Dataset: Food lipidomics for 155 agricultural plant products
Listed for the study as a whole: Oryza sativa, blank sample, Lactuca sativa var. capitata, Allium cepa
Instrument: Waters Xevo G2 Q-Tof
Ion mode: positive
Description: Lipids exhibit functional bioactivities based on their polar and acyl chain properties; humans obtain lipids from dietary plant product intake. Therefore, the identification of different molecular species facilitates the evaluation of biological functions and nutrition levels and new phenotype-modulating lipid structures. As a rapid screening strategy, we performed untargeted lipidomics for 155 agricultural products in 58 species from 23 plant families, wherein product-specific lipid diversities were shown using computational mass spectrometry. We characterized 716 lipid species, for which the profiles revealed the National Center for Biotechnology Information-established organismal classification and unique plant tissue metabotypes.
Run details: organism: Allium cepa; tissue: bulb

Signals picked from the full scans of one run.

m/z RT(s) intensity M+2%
969.814 462 3.1e2 -
792.723 462 2.6e2 -
149.022 463 8.2e2 -
964.794 463 7.6e2 -
690.505 463 7.1e2 -
784.590 463 6.4e2 -
1106.902 463 4.9e2 -
1011.855 463 4.5e2 -
951.809 463 2.8e2 -
1107.873 463 2.3e2 -
858.743 464 4.6e2 -
857.761 465 8.5e2 -
937.773 465 7.8e2 -
780.708 465 5.1e2 -
167.036 465 4.8e2 -
898.793 465 4.3e2 -
760.585 465 3.6e2 -
188.958 465 8.3e2 -
371.098 465 2.7e2 -
887.712 465 7.9e2 -
994.358 465 4.3e2 -
758.572 465 4.2e2 -
690.515 465 3.8e2 -
997.342 465 3.4e2 -
870.721 465 3.3e2 -
1113.947 465 3.2e2 -
952.807 465 2.7e2 -
695.468 465 2.6e2 -
924.801 466 6.4e2 -
998.826 466 4.5e2 -
996.789 466 4.0e2 -
784.576 466 3.6e2 -
714.505 467 4.0e2 -
903.677 467 3.8e2 -
865.695 467 3.6e2 -
973.610 467 5.0e2 -
885.658 467 4.8e2 -
859.733 467 3.5e2 -
886.758 468 5.1e2 -
846.758 468 3.6e2 -
806.726 468 3.3e2 -
818.727 468 2.7e2 -
999.817 468 2.6e2 -
689.634 468 2.6e2 -
688.496 468 6.2e2 -
689.656 468 3.9e2 -
768.656 469 9.6e2 -
706.658 469 9.0e2 -
864.688 469 7.6e2 -
886.690 469 2.6e2 -
706.646 469 9.6e2 -
768.701 469 8.0e2 -
969.609 469 5.8e2 -
1116.908 469 4.0e2 -
712.499 469 4.4e2 -
207.159 469 2.7e2 -
768.628 470 6.6e2 -
129.104 470 3.1e2 -
770.725 470 2.7e2 -
241.201 470 4.2e2 -
771.606 470 2.8e2 -
279.155 470 5.0e2 -
392.292 470 4.4e2 -
190.959 470 9.4e2 -
884.732 470 6.2e2 -
688.475 470 6.2e2 -
338.340 470 3.6e2 -
913.813 471 6.6e2 -
922.730 471 6.3e2 -
338.329 471 5.0e2 -
784.581 471 5.3e2 -
885.782 471 4.3e2 -
913.783 471 4.1e2 -
644.598 471 3.3e2 -
1117.884 471 2.5e2 -
118.089 471 4.9e2 -
786.583 471 4.4e2 -
183.150 471 3.9e2 -
241.206 471 3.7e2 -
807.730 471 3.0e2 -
195.120 471 2.5e2 -
688.503 471 5.6e2 -
806.716 471 4.1e2 -
856.555 471 3.0e2 -
712.480 471 2.7e2 -
1142.904 472 6.8e2 -
847.755 472 3.9e2 -
171.150 472 3.8e2 -
914.807 472 2.9e2 -
690.499 472 4.6e2 -
111.092 472 2.8e2 -
769.721 473 3.3e2 -
715.663 473 2.9e2 -
846.766 473 2.3e2 -
710.466 473 2.3e2 -
986.833 474 9.5e2 -
1139.975 474 5.1e2 -
760.578 474 4.4e2 -
806.737 474 3.9e2 -
928.791 474 3.1e2 -
832.747 474 2.9e2 -
927.779 474 2.7e2 -
891.676 474 6.9e2 -
1000.845 474 5.9e2 -
940.771 474 4.8e2 -
1143.912 474 4.4e2 -
693.452 474 4.2e2 -
892.692 474 3.8e2 -
876.709 475 8.6e2 -
958.808 475 5.0e2 -
1014.887 475 3.2e2 -
927.808 475 3.0e2 -
795.699 476 2.9e2 -
914.764 476 2.4e2 -
987.614 477 6.4e2 -
870.636 477 6.1e2 -
970.817 477 5.6e2 -
985.807 477 4.1e2 -
844.597 477 3.6e2 -
188.955 477 3.5e2 -
712.490 477 3.2e2 -
671.449 477 2.7e2 -
967.796 478 8.8e2 -
984.819 478 6.3e2 -
952.798 478 8.3e2 -
988.643 478 6.0e2 -
971.799 478 4.8e2 -
926.791 478 3.7e2 -
794.716 480 8.9e2 -
795.719 480 7.3e2 -
897.627 480 6.3e2 -
945.777 480 3.4e2 -
207.163 480 5.7e2 -
941.821 480 5.3e2 -
833.738 480 4.1e2 -
985.825 480 4.1e2 -
950.770 480 2.3e2 -
795.733 481 3.9e2 -
279.159 481 3.4e2 -
167.038 481 7.2e2 -
945.837 481 6.3e2 -
873.794 481 4.5e2 -
863.721 481 4.2e2 -
782.713 482 7.7e2 -
659.611 482 2.9e2 -
821.755 483 8.5e2 -
1130.327 483 7.1e2 -
783.730 483 4.5e2 -
1129.299 483 4.2e2 -
1129.338 483 4.1e2 -
689.481 483 3.4e2 -
1132.307 483 2.7e2 -
207.157 484 4.6e2 -
928.806 484 3.7e2 -
923.783 484 3.7e2 -
958.809 484 3.2e2 -
1000.847 485 5.4e2 -
954.798 485 3.8e2 -
905.693 485 3.3e2 -
782.728 486 6.9e2 -
906.696 486 3.7e2 -
171.145 486 3.5e2 -
899.747 486 2.6e2 -
848.785 486 7.0e2 -
690.520 486 6.9e2 -
1068.357 486 5.7e2 -
695.456 486 2.6e2 -
693.454 487 3.4e2 -
890.750 487 3.4e2 -
1001.872 487 3.1e2 -
188.960 487 8.6e2 -
708.666 487 5.2e2 -
1070.346 487 4.6e2 79
158.158 487 4.0e2 -
1069.327 487 3.8e2 -
712.482 487 2.8e2 -
1144.924 487 2.7e2 -
896.748 488 6.2e2 -
889.713 488 5.6e2 -
714.512 488 3.1e2 -
688.494 488 8.0e2 -
849.768 488 3.8e2 -
773.530 488 2.9e2 -
149.936 488 9.3e2 -
207.164 488 3.6e2 -
171.153 489 3.8e2 -
760.572 489 3.1e2 -
338.350 489 3.1e2 -
392.282 490 4.1e2 -
1140.934 490 3.3e2 -
153.129 490 2.8e2 -
835.754 490 2.7e2 -
1139.966 490 5.6e2 -
897.771 490 4.3e2 -
855.741 490 3.5e2 -
118.088 490 3.3e2 -
895.685 490 2.9e2 -
1004.886 490 2.4e2 -
960.822 491 6.8e2 -
1002.846 491 4.2e2 -
874.648 491 3.8e2 -
961.622 492 7.8e2 -
1002.882 492 7.5e2 -
929.795 492 5.6e2 -
693.440 492 3.8e2 -
961.658 492 3.7e2 -
885.783 492 2.7e2 -
960.784 492 4.1e2 -
241.207 492 3.6e2 -
962.649 492 3.3e2 -
689.491 492 3.1e2 -
862.770 492 2.8e2 -
876.798 493 7.8e2 -
944.830 493 6.4e2 -
835.731 494 9.3e2 -
943.789 494 4.5e2 -
942.853 494 4.3e2 -
1029.880 494 3.7e2 -
873.562 494 3.2e2 -
970.822 495 4.8e2 -
796.725 495 4.8e2 -
989.662 495 4.7e2 -
690.505 496 5.3e2 -
714.506 496 5.0e2 -
956.820 496 4.8e2 -
130.051 496 3.2e2 -
207.161 496 2.8e2 -
969.834 497 6.6e2 -
972.812 497 4.0e2 -
1029.927 497 2.8e2 -
671.468 497 2.6e2 -
986.844 498 5.6e2 -
865.735 499 6.9e2 -
712.499 499 2.9e2 -
129.104 500 6.3e2 -
199.169 500 3.0e2 -
784.574 500 5.3e2 -
965.815 500 3.2e2 -
863.767 501 5.3e2 -
976.866 501 2.8e2 -
925.781 502 5.8e2 -
392.303 502 2.9e2 -
892.768 502 5.3e2 -
893.746 502 2.4e2 -
907.718 502 4.5e2 -
688.490 502 4.4e2 -
714.503 502 4.0e2 -
912.823 502 3.6e2 -
891.700 502 2.7e2 -
1003.869 502 2.5e2 -
957.828 503 3.4e2 -
1016.882 503 3.2e2 -
188.202 503 2.8e2 -
975.653 503 2.9e2 -
1002.838 503 2.5e2 -
929.840 504 6.1e2 -
892.743 504 4.8e2 -
1002.876 504 4.7e2 -
427.384 504 3.2e2 -
1205.322 505 3.6e2 -
158.153 505 2.5e2 -
279.160 505 5.3e2 -
190.960 505 9.1e2 -
171.150 505 7.5e2 -
1204.345 505 5.4e2 -
811.753 505 3.8e2 -
914.791 506 4.4e2 -
167.032 506 3.9e2 -
784.573 506 2.6e2 -
919.815 507 7.7e2 -
927.822 507 5.9e2 -
978.861 507 5.2e2 -
241.203 507 4.3e2 -
1203.347 507 3.7e2 -
852.797 507 3.1e2 -
869.702 507 7.3e2 -
863.786 507 7.1e2 -
760.585 507 7.1e2 -
913.827 507 5.1e2 -
922.812 507 4.0e2 -
869.684 508 6.3e2 -
869.723 508 3.9e2 -
965.861 508 3.7e2 -
905.812 508 2.8e2 -
953.843 508 2.6e2 -
810.749 508 8.9e2 -
575.513 508 3.3e2 -
931.786 508 3.2e2 -
913.791 509 5.4e2 -
964.869 509 4.1e2 -
1143.367 509 3.8e2 -
892.809 509 3.6e2 -
207.163 509 2.5e2 -
811.766 510 3.5e2 -
932.841 510 2.5e2 -
949.831 511 6.3e2 -
963.833 511 4.2e2 -
992.863 511 4.2e2 -
169.085 511 2.6e2 -
760.566 512 5.5e2 -
1006.907 512 2.6e2 -
118.086 512 2.6e2 -
167.026 512 7.4e2 -
897.730 512 7.1e2 -
918.796 512 5.5e2 -
714.516 512 2.6e2 -
863.799 514 2.9e2 -
1016.891 515 9.1e2 -
914.818 515 8.7e2 -
921.729 515 8.6e2 -
971.846 515 5.5e2 -
956.833 515 5.2e2 -
988.861 515 3.9e2 -
693.450 515 2.6e2 -
921.747 516 6.5e2 -
1030.901 516 6.2e2 -
689.483 516 4.0e2 -
129.106 516 3.1e2 -
714.502 516 2.7e2 -
784.581 517 2.8e2 -
922.735 517 8.0e2 -
1030.912 517 5.0e2 -
972.852 517 3.7e2 -
930.830 518 6.7e2 -
786.594 518 2.4e2 -
209.083 518 2.4e2 -
688.498 519 7.5e2 -
1031.877 519 4.5e2 -
139.121 519 3.7e2 -
865.803 519 3.1e2 -
188.960 520 9.2e2 -
868.737 520 5.3e2 -
118.086 520 2.5e2 -
167.039 520 2.7e2 -
199.167 520 2.7e2 -
967.843 521 9.1e2 -
207.164 521 3.1e2 -
836.738 521 3.0e2 -
968.839 521 9.3e2 -
864.790 521 7.7e2 -
392.285 521 4.6e2 -
1042.909 521 2.7e2 -
940.852 521 2.4e2 -
338.336 521 4.0e2 -
867.743 521 3.1e2 -
279.159 521 4.3e2 -
978.874 521 3.8e2 -
241.206 521 2.8e2 -
865.787 522 4.9e2 -
893.764 522 3.3e2 -
951.847 522 3.2e2 -
693.441 522 3.1e2 -
905.810 522 2.8e2 -
139.048 522 2.6e2 -
427.373 522 2.9e2 -
760.582 522 2.5e2 -
241.198 522 5.1e2 -
931.763 522 4.8e2 -
714.507 522 3.1e2 -
784.578 522 2.3e2 -
952.846 523 7.4e2 -
392.293 523 4.4e2 -
850.757 523 3.2e2 -
991.860 523 3.0e2 -
690.505 523 4.6e2 -
903.797 523 4.6e2 -
898.792 523 3.8e2 -
992.871 523 6.8e2 -
169.133 523 2.9e2 -
931.872 523 2.8e2 -
893.751 524 6.1e2 -
167.034 524 3.3e2 -
951.842 524 7.5e2 -
392.288 524 3.2e2 -
993.862 524 2.5e2 -
950.819 525 7.7e2 -
1278.338 525 3.2e2 -
893.722 525 3.0e2 -
954.853 525 2.6e2 -
865.790 525 5.9e2 -
714.505 525 3.7e2 -
1279.367 526 3.0e2 -
129.101 526 2.8e2 -
688.490 526 3.7e2 -
1277.367 526 3.2e2 -
875.798 526 3.0e2 -
826.772 526 2.6e2 -
693.462 526 2.6e2 -
716.517 526 2.6e2 -
914.804 526 7.0e2 -
952.817 526 4.4e2 -
966.894 527 4.3e2 -
716.547 528 2.5e2 -
712.494 528 2.4e2 -
953.813 528 2.4e2 -
856.741 528 9.5e2 -
188.955 528 8.0e2 -
966.856 528 5.9e2 -
871.705 528 4.3e2 -
1277.348 528 3.3e2 -
